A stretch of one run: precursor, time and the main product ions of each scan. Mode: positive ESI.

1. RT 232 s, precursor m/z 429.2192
strong (>30%): 427.203 429.219
medium (5-30%): 367.182 371.211 372.214 387.206
weak (<5%): 109.040 129.046 143.065 147.095 151.053 154.061 159.059 170.088 185.115 187.092 188.029 189.072 189.107 195.098 368.181 369.199

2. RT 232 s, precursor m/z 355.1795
strong (>30%): 355.179
medium (5-30%): 105.044 109.039 109.076 125.077 128.041 131.063 135.094 143.066 157.081 159.098 161.078 171.096 175.096 176.065 183.092 189.112 195.098 229.105 253.136 294.901 353.159

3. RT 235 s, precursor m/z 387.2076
strong (>30%): 285.170 387.207
medium (5-30%): 124.997 286.171 325.207 359.178 385.190
weak (<5%): 105.044 131.059 145.080 157.081 159.097 169.083 173.120 187.129 195.099 209.116 211.129 269.178 315.159 326.213 327.181

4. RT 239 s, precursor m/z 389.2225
strong (>30%): 389.222
medium (5-30%): 119.062 131.063 133.077 143.063 145.079 157.079 159.095 171.097 185.113 197.115 239.166 267.162 285.172 387.206
weak (<5%): 149.074 155.062 183.097 199.094 225.110 257.176 295.156

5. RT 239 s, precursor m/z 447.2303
strong (>30%): 444.202 445.213
medium (5-30%): 279.106 343.150 357.167 359.173 361.161 367.182 371.214 384.183 385.190 386.198 387.175 387.208 388.215 389.223 401.159 419.164 447.230
weak (<5%): 362.174 375.169 391.178

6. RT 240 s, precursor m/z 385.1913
strong (>30%): 385.190
medium (5-30%): 353.165
weak (<5%): 79.023 81.040 105.043 124.998 133.078 145.078 151.053 159.096 175.131 179.019 189.084 199.092 314.168 325.202 341.165 343.146 359.183 367.184 368.175 383.177

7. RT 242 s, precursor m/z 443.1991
strong (>30%): 383.175 443.199
medium (5-30%): 384.179 385.186
weak (<5%): 203.049 401.188 425.188

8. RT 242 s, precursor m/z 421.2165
strong (>30%): 131.061 133.077 141.048 143.063 149.073 155.065 167.065 169.082 171.096 173.075 181.081 183.097 185.077 195.099 227.164 237.149 255.161 265.145 283.158 293.143 311.153 329.167

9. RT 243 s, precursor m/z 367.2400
strong (>30%): 131.061 133.077 145.079 149.074 159.097 201.110 215.127 299.190 317.199
medium (5-30%): 105.044 109.038 119.060 121.077 143.063 147.057 161.075 173.076 187.092 189.108 197.113 211.132 217.106

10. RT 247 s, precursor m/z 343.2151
strong (>30%): 341.200 343.215
medium (5-30%): 105.042 107.058 117.047 119.062 121.079 123.057 133.080 141.048 145.079 147.096 149.073 157.079 159.097 169.080 171.096 173.113 183.098 185.113 197.116 227.160

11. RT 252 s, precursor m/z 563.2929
strong (>30%): 350.156 366.169 366.671 382.183 382.685 419.169
medium (5-30%): 219.080 343.151 344.174 350.658 351.157 352.170 357.164 361.160 367.172 373.176 373.679 375.177 383.186 387.140 401.157 420.172

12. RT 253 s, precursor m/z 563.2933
strong (>30%): 350.155 366.170 366.670 382.185 382.685 419.166
medium (5-30%): 149.073 203.066 285.174 344.168 350.658 351.163 357.163 361.159 367.169 373.176 373.674 375.176 383.186 387.142 401.154 420.176

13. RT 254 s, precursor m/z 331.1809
strong (>30%): 105.043 107.059 119.062 131.062 133.078 143.063 145.079 147.095 149.075 155.064 157.080 159.095 169.082 171.097 173.077 173.113 181.083 183.098 185.115 197.114 239.166 257.176

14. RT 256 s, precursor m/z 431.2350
strong (>30%): 371.211 431.234
medium (5-30%): 372.214
weak (<5%): 369.196 373.218 429.220

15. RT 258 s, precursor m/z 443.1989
strong (>30%): 383.176 443.199
medium (5-30%): 365.164 384.179 385.187
weak (<5%): 121.076 147.095 187.054 206.075 247.079 272.124 283.160 368.157 369.155 425.187

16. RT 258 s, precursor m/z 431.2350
strong (>30%): 369.195 371.211 429.221 431.234
medium (5-30%): 121.073 145.078 157.080 207.049 225.065 241.059 243.075 271.199 345.166 355.152 369.161 370.197 372.216 373.160 387.181 391.171 405.191 428.205

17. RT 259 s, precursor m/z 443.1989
strong (>30%): 206.074 383.175 443.199
medium (5-30%): 111.018 187.054 247.079 272.126 273.131 365.166 368.151 369.159 384.180 385.189 425.188 428.174
weak (<5%): 108.029 207.079 248.083 285.134 370.165 426.194 429.179

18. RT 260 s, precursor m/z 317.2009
strong (>30%): 93.042 95.058 105.043 107.059 109.074 119.060 121.077 131.061 133.078 145.079 147.058 147.094 149.074 157.080 159.096 161.076 163.092 169.080 171.097 173.112 183.097 199.130

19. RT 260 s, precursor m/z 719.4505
strong (>30%): 371.211 385.192
medium (5-30%): 355.180 356.183 372.216 386.195 387.206
weak (<5%): 357.193 373.217 388.208

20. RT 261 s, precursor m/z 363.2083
strong (>30%): 105.043 107.059 119.060 131.062 133.078 143.063 145.079 149.074 155.064 157.080 159.096 169.081 171.097 183.097 185.114 187.093 197.115 239.164 257.176 267.161 285.173 313.169

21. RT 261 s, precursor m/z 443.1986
strong (>30%): 443.199
medium (5-30%): 383.174 384.178 385.192
weak (<5%): 108.027 111.018 131.060 171.097 187.056 206.072 247.077 272.125 273.132 341.198 343.140 365.168 368.155 369.158 386.193 415.209 419.168 428.175

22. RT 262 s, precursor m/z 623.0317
strong (>30%): 477.985 540.004 623.031
medium (5-30%): 303.052 331.944 351.951 393.962 413.971 415.967 455.983 475.990 541.007 558.015
weak (<5%): 269.924 289.933 457.977 478.984

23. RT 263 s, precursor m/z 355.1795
strong (>30%): 355.179
medium (5-30%): 105.045 131.062 339.180 353.166
weak (<5%): 135.058 143.066 155.063 158.092 158.977 161.040 183.098 193.032 199.009 215.125 221.021 237.151 253.181 259.067 259.118 294.890 305.128

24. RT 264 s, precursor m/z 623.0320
strong (>30%): 540.004 623.032
medium (5-30%): 289.932 331.944 393.964 413.971 415.967 455.983 475.990 477.986 541.006 558.016
weak (<5%): 269.923 351.954 457.979

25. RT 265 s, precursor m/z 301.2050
strong (>30%): 93.042 95.021 105.044 107.059 109.038 119.061 121.077 131.063 133.077 143.061 145.079 147.095 149.075 155.064 157.081 159.095 161.075 163.092 169.081 171.096 173.113 175.093

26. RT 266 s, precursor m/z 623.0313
strong (>30%): 540.004 623.031
medium (5-30%): 331.944 351.950 393.963 413.971 415.967 455.983 475.990 477.986 541.008 558.015
weak (<5%): 289.932 329.947 395.960 457.979

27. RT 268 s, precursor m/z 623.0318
strong (>30%): 540.004 623.031
medium (5-30%): 331.944 351.951 393.965 413.971 415.966 455.983 475.990 477.986 541.006 558.015
weak (<5%): 289.931 457.979

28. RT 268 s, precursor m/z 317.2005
strong (>30%): 93.041 105.044 107.060 109.039 119.061 131.062 133.078 143.063 145.079 147.095 157.080 159.096 161.076 161.113 173.113 175.091 177.072 185.114 187.130 197.114 199.129 211.131

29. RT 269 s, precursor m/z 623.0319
strong (>30%): 540.005 623.031
medium (5-30%): 331.944 351.951 393.964 413.972 415.967 455.982 475.990 477.986 541.006 558.016
weak (<5%): 289.932 353.947 395.959 457.979 478.983

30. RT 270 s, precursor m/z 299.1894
strong (>30%): 105.044 107.060 119.061 131.062 133.078 143.063 145.078 147.058 147.095 149.075 155.064 157.079 159.095 161.075 169.081 171.097 173.113 175.093 187.093 197.114 281.177 299.189

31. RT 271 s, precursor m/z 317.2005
strong (>30%): 91.026 93.041 105.043 107.059 119.060 121.076 129.046 131.061 133.077 143.063 145.079 147.094 149.074 157.080 159.096 161.076 169.081 171.097 173.113 183.098 185.113 197.115

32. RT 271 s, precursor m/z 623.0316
strong (>30%): 477.985 540.004 623.031
medium (5-30%): 331.944 351.950 393.964 413.970 415.967 455.983 457.978 475.990 541.008 558.016
weak (<5%): 289.932 353.946 478.985

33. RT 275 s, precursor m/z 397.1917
strong (>30%): 337.168 397.192
medium (5-30%): 338.172
weak (<5%): 105.043 131.063 133.077 143.064 145.078 147.059 149.073 157.081 171.097 183.098 187.055 241.182 339.178

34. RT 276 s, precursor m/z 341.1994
strong (>30%): 341.200
medium (5-30%): 105.043 107.058 119.062 121.072 123.054 131.064 133.079 137.035 149.075 157.081 171.098 173.110 183.095 187.117 188.131 195.094 197.115 203.084 285.207 323.190 339.180

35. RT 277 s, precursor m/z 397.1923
strong (>30%): 151.053 397.191
medium (5-30%): 119.024 159.097 168.084 337.165 338.175 341.200
weak (<5%): 91.027 93.042 107.057 121.077 133.076 135.094 145.080 147.095 149.111 157.082 171.097 197.115 233.173 339.181

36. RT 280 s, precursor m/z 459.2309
strong (>30%): 399.208 459.230
medium (5-30%): 400.211
weak (<5%): 401.212

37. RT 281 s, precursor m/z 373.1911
strong (>30%): 373.191
medium (5-30%): 371.211
weak (<5%): 95.058 105.042 133.077 143.067 145.077 149.073 155.063 157.082 159.095 165.071 169.082 171.099 181.078 183.097 185.113 195.097 197.077

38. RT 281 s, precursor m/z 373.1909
strong (>30%): 373.190
medium (5-30%): 371.212
weak (<5%): 93.042 105.043 109.076 119.061 131.061 147.056 151.053 169.081 171.097 177.073 185.113 199.093 203.086 247.918 357.135

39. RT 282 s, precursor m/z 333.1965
strong (>30%): 165.071 203.090
medium (5-30%): 109.075 137.073 149.074 166.074 177.072 189.073 191.088 205.105 283.157
weak (<5%): 107.059 119.061 135.057 157.080 161.075 171.096 175.092 185.115 204.094 217.106 301.168

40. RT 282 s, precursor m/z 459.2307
strong (>30%): 399.208 459.231
medium (5-30%): 400.212
weak (<5%): 397.189 401.216

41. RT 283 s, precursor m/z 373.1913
strong (>30%): 371.211 373.190
weak (<5%): 119.060 121.077 131.062 143.063 145.078 147.056 147.093 157.080 159.096 169.079 171.103 183.099 199.095 199.130 251.170

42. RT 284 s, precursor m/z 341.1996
strong (>30%): 341.199
medium (5-30%): 105.043 339.181
weak (<5%): 93.042 107.057 119.061 121.075 131.061 133.078 145.081 146.057 151.091 157.082 159.098 169.083 173.112 175.090 185.116 197.116 205.075 210.121 225.149

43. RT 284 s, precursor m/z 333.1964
strong (>30%): 105.044 107.060 119.062 131.062 145.079 165.072 199.131 203.090
medium (5-30%): 133.077 147.095 149.074 155.064 157.079 159.096 169.081 171.097 173.114 183.097 185.113 191.088 197.113 271.193

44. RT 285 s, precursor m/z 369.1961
strong (>30%): 369.196
weak (<5%): 93.039 100.944 105.043 107.062 119.061 121.077 145.078 147.092 149.071 155.063 157.078 159.012 159.094 174.084 175.130 197.116 213.116 217.025 313.932 333.151 367.193

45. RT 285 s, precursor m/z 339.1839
strong (>30%): 339.183
medium (5-30%): 93.042 131.063 145.078 171.100 185.109 337.225
weak (<5%): 81.041 105.042 109.039 117.046 121.076 123.055 143.063 149.075 150.078 159.101 170.085 226.893 256.164 281.176 337.173

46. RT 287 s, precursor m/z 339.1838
strong (>30%): 339.184
weak (<5%): 81.039 105.042 114.983 123.092 125.069 135.095 138.077 147.061 147.091 153.035 159.057 159.093 171.095 183.019 183.094 185.113 201.140 221.038 231.060 312.097 337.152

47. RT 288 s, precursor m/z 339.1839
strong (>30%): 339.184
medium (5-30%): 105.043
weak (<5%): 81.040 91.024 93.042 95.060 107.060 109.039 109.076 119.060 131.060 133.078 145.081 149.112 159.097 161.111 171.073 173.074 183.098 297.093 337.171 337.227

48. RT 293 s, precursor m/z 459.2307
strong (>30%): 399.208 459.231
medium (5-30%): 400.212
weak (<5%): 401.214

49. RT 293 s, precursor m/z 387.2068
strong (>30%): 217.103 327.147 355.179
medium (5-30%): 161.036 203.088 215.088 218.108 257.101 261.095 313.165 328.151 356.181 369.195 370.201 385.223 387.206
weak (<5%): 105.043 106.012 202.080 258.104 325.204 385.194

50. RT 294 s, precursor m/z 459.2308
strong (>30%): 399.208 459.231
medium (5-30%): 400.212
weak (<5%): 401.216 456.304

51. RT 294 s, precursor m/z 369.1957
strong (>30%): 369.195
weak (<5%): 117.046 119.063 121.039 121.074 133.080 145.078 146.086 155.061 159.053 160.903 165.069 177.070 196.105 197.115 201.036 219.018 231.036 307.072 355.149 355.948 367.162

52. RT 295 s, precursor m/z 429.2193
strong (>30%): 429.220
medium (5-30%): 369.196 371.212
weak (<5%): 95.059 105.045 107.059 109.075 119.062 131.061 133.079 143.065 145.079 147.096 157.080 159.096 161.076 173.114 185.112 195.098 370.199 395.324 427.205

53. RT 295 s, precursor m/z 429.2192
strong (>30%): 429.219
medium (5-30%): 369.196 370.200 371.209 427.203
weak (<5%): 107.060 119.061 121.077 143.063 144.061 145.080 147.094 157.080 159.096 161.075 169.082 171.098 173.074 173.114 209.116 377.313 395.326

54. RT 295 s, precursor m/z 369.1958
strong (>30%): 369.195
weak (<5%): 93.042 95.057 105.043 107.059 119.061 131.060 133.079 143.065 147.092 157.080 163.094 165.068 169.079 183.096 197.116 202.076 203.084 206.915 212.089 334.206 367.176

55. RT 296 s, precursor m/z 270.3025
strong (>30%): 186.203 270.303
medium (5-30%): 159.096
weak (<5%): 91.025 93.042 102.101 105.044 119.059 131.062 133.079 143.062 144.070 145.080 147.096 157.080 171.096 173.113 184.188 185.115 187.207 199.131 213.148

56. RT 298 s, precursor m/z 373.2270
strong (>30%): 373.227
medium (5-30%): 371.212
weak (<5%): 81.041 91.027 93.041 119.060 131.062 143.067 145.079 151.053 157.082 165.069 180.078 185.077 185.112 189.105 197.113 199.126 204.094 209.111 253.180 355.212

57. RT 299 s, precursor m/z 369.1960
strong (>30%): 369.195
medium (5-30%): 159.096 367.179
weak (<5%): 91.026 109.039 121.041 123.091 131.062 133.078 145.078 147.058 151.059 163.092 164.061 165.068 203.058 205.144 243.922 269.919 299.189 311.187 352.710

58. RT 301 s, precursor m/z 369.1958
strong (>30%): 369.196
weak (<5%): 58.930 105.044 107.056 119.060 135.092 143.063 145.078 146.083 147.095 149.075 151.052 159.095 165.070 173.111 177.070 211.084 225.151 239.127 331.199 334.206 367.176

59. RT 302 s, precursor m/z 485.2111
strong (>30%): 383.176 425.187 485.211
medium (5-30%): 245.064 365.164 366.167 384.178 426.191
weak (<5%): 237.150 265.144 301.166 311.153 427.199

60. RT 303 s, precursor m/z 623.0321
strong (>30%): 540.004 623.031
medium (5-30%): 331.944 351.951 393.963 413.971 415.968 455.983 457.979 475.991 477.986 541.006 558.015
weak (<5%): 289.933

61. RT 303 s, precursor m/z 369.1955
strong (>30%): 369.195
weak (<5%): 95.059 105.045 107.059 109.076 133.076 145.077 151.083 157.082 165.001 165.071 171.095 173.005 199.129 203.083 227.127 247.917 277.097 355.952 360.202 367.179 367.218

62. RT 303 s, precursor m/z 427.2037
strong (>30%): 367.180 427.203
medium (5-30%): 187.055 203.087 239.166 267.160 295.157 368.183
weak (<5%): 119.060 145.079 147.058 155.064 157.079 159.095 169.082 171.096 183.098 197.114 215.091 229.109 285.174 369.189

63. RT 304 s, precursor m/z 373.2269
strong (>30%): 371.210 373.227
weak (<5%): 105.045 107.061 121.077 131.062 133.079 135.092 144.073 145.079 147.061 157.081 183.099 197.114 203.049 239.164 277.129 305.128 355.215 357.195 370.201

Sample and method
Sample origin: Sarcophyton glaucum
Mass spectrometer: maXis
Study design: Extracts of soft corals collected around an island in Indonesia were profiled by LC-MS/MS for molecular networking of diterpenoids such as cembranes. Samples are individual coral colonies plus reference samples, with no experimental intervention.
This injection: setting: marine, 5-30 m depth; material: soft coral, dried; extract: dichloromethane-methanol (1:1); method: C18 reverse phase, ESI positive, maXis
Title: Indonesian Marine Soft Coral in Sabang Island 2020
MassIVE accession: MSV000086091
